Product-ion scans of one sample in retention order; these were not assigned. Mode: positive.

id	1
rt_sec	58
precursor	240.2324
|mz|Height|
|-----|-----|
|99.114|11|
|123.117|17|
|127.110|9|
|131.029|18|
|163.108|12|
|195.125|11|
|205.197|8|
|222.096|11|
|223.109|12|
|240.229|100|

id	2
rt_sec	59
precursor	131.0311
|mz|Height|
|-----|-----|
|84.042|10|
|86.096|13|
|112.082|13|
|113.996|16|
|131.031|100|

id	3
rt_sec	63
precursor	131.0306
|mz|Height|
|-----|-----|
|87.043|11|
|90.019|9|
|113.068|15|
|113.976|11|
|131.032|100|

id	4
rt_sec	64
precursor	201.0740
|mz|Height|
|-----|-----|
|91.039|100|
|120.983|39|
|126.085|6|
|142.056|43|
|155.109|28|
|165.114|36|
|166.106|19|
|173.120|45|
|194.989|31|
|201.071|24|

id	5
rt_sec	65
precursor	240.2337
|mz|Height|
|-----|-----|
|112.993|48|
|113.054|45|
|127.109|46|
|131.031|100|
|132.032|59|
|157.120|49|
|169.984|41|
|195.174|34|
|196.125|21|
|225.226|9|

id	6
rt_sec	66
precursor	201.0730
|mz|Height|
|-----|-----|
|75.070|15|
|91.040|100|
|111.054|13|
|115.075|17|
|158.034|15|
|159.142|14|
|166.103|19|
|176.973|14|
|179.024|15|
|201.076|52|

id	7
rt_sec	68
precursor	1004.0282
|mz|Height|
|-----|-----|
|84.082|33|
|474.037|8|
|526.961|7|
|601.693|7|
|677.968|6|
|758.046|7|
|923.069|8|
|943.997|100|
|944.987|19|
|946.044|10|

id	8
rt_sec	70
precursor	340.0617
|mz|Height|
|-----|-----|
|163.075|11|
|207.103|15|
|225.032|10|
|235.049|17|
|256.264|14|
|280.968|18|
|289.168|20|
|297.914|10|
|338.111|17|
|340.059|100|

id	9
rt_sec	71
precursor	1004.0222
|mz|Height|
|-----|-----|
|84.081|18|
|86.062|17|
|487.001|13|
|790.003|4|
|852.725|4|
|922.002|7|
|922.858|4|
|943.994|100|
|945.010|12|
|945.998|5|

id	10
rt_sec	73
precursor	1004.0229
|mz|Height|
|-----|-----|
|84.080|17|
|85.081|16|
|513.058|9|
|583.785|4|
|834.188|11|
|922.035|11|
|943.985|100|
|944.911|7|
|945.000|21|
|949.332|7|

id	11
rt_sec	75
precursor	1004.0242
|mz|Height|
|-----|-----|
|83.021|5|
|84.080|17|
|232.953|6|
|523.115|7|
|634.838|6|
|923.018|5|
|943.990|100|
|944.997|17|
|946.049|5|
|987.165|4|

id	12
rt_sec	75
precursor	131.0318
|mz|Height|
|-----|-----|
|86.102|12|
|88.037|10|
|113.962|16|
|131.030|100|

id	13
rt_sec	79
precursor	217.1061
|mz|Height|
|-----|-----|
|131.973|27|
|158.087|25|
|175.955|33|
|177.957|23|
|183.101|39|
|199.147|32|
|217.104|100|

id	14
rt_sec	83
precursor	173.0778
|mz|Height|
|-----|-----|
|99.007|17|
|114.965|10|
|144.000|15|
|155.104|14|
|167.953|17|
|173.076|100|

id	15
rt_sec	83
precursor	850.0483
|mz|Height|
|-----|-----|
|248.922|8|
|471.958|6|
|543.951|7|
|563.966|8|
|675.977|10|
|695.992|6|
|808.000|100|
|808.991|18|
|809.998|6|
|850.040|40|

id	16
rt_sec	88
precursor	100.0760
|mz|Height|
|-----|-----|
|83.049|6|
|100.076|100|

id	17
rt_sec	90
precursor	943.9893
|mz|Height|
|-----|-----|
|454.930|3|
|498.164|3|
|553.731|5|
|591.067|3|
|644.019|4|
|662.195|3|
|707.987|1|
|843.873|2|
|926.627|3|
|943.988|100|

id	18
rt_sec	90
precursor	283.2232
|mz|Height|
|-----|-----|
|97.066|17|
|101.061|13|
|177.162|10|
|217.037|10|
|236.958|14|
|243.035|11|
|261.245|10|
|266.256|10|
|281.178|11|
|283.225|100|

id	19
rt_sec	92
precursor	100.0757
|mz|Height|
|-----|-----|
|85.194|19|
|100.075|100|

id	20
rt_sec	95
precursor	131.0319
|mz|Height|
|-----|-----|
|87.040|14|
|99.007|11|
|131.031|100|

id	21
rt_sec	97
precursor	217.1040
|mz|Height|
|-----|-----|
|195.012|20|
|199.098|4|
|217.104|100|

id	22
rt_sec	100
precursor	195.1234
|mz|Height|
|-----|-----|
|90.943|26|
|113.970|4|
|115.006|16|
|128.984|15|
|151.037|19|
|151.104|17|
|154.999|13|
|163.039|18|
|179.091|40|
|195.125|100|

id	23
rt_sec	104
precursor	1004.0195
|mz|Height|
|-----|-----|
|84.080|22|
|86.062|12|
|357.269|6|
|410.946|6|
|481.128|8|
|922.006|7|
|943.992|100|
|944.189|6|
|944.999|19|
|945.982|6|

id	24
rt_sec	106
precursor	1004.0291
|mz|Height|
|-----|-----|
|80.946|10|
|84.080|19|
|107.961|9|
|155.068|15|
|295.256|11|
|484.192|13|
|638.913|9|
|922.033|12|
|943.991|100|
|944.984|20|

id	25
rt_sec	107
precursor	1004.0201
|mz|Height|
|-----|-----|
|84.083|27|
|157.049|7|
|334.927|6|
|420.869|7|
|613.991|11|
|872.002|6|
|922.969|7|
|943.991|100|
|944.999|23|
|945.982|10|

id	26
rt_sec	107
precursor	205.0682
|mz|Height|
|-----|-----|
|99.004|100|
|113.066|20|
|149.027|17|
|171.096|15|
|172.099|18|
|182.989|14|
|189.104|48|
|205.066|67|

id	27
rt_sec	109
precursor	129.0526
|mz|Height|
|-----|-----|
|87.064|19|
|102.093|38|
|129.054|100|

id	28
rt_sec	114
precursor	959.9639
|mz|Height|
|-----|-----|
|320.912|15|
|487.923|24|
|579.955|16|
|592.999|14|
|665.049|16|
|789.998|14|
|805.985|20|
|940.994|19|
|957.979|41|
|959.956|100|

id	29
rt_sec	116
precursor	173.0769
|mz|Height|
|-----|-----|
|110.008|11|
|133.017|3|
|157.123|9|
|173.076|100|

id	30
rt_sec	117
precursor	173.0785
|mz|Height|
|-----|-----|
|109.103|10|
|116.977|14|
|139.076|7|
|148.979|11|
|155.109|10|
|157.094|3|
|173.080|100|

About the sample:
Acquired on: maXis
Preparation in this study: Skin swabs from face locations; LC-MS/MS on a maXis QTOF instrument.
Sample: run type: pooled QC
Data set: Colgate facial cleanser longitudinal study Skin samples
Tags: Facial cleanser, skin, temporal
Accession: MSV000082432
